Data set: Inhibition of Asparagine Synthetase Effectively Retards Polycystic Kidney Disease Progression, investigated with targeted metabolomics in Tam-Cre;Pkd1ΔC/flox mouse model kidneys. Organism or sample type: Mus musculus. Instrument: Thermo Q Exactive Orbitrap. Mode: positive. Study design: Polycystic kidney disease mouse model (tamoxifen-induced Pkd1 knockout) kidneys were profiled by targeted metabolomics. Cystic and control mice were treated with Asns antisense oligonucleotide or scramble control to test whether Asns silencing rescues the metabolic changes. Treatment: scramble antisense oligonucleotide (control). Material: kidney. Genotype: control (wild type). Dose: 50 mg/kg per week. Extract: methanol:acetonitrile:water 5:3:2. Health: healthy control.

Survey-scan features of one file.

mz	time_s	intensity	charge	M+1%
299.184	122	1.0e5	-	-
770.032	122	8.8e4	-	-
809.530	122	8.6e4	-	-
351.785	122	8.1e4	-	-
370.295	123	1.3e6	1	25
78.175	123	3.1e5	-	-
317.196	123	1.7e5	-	-
234.114	123	1.6e5	-	-
87.177	123	1.1e5	-	-
89.843	123	9.0e4	-	-
295.227	123	1.1e6	1	19
732.554	123	6.9e5	-	-
84.510	123	2.0e5	-	-
195.138	123	8.4e4	-	-
438.298	123	8.2e4	-	-
331.248	123	2.5e6	1	19
299.110	123	6.1e5	1	14
313.237	123	5.0e5	1	16
353.230	123	4.4e5	1	18
213.600	123	3.9e5	-	-
443.233	123	2.9e5	1	34
203.091	123	2.5e5	-	-
767.579	123	2.2e5	-	-
294.155	123	2.0e5	-	-
157.050	123	1.8e5	-	-
84.398	123	1.6e5	-	-
812.545	123	1.3e5	-	-
125.096	123	7.8e4	-	-
277.128	123	7.3e5	1	12
405.285	123	5.8e5	-	-
756.554	123	5.7e5	-	-
440.337	123	5.1e5	1	26
320.295	123	5.1e5	-	-
124.087	123	3.8e5	-	-
347.222	123	3.2e5	1	21
288.641	123	2.7e5	-	-
228.269	123	2.3e5	-	-
427.267	123	2.0e5	-	-
387.274	123	1.9e5	-	-
386.248	123	1.5e5	-	-
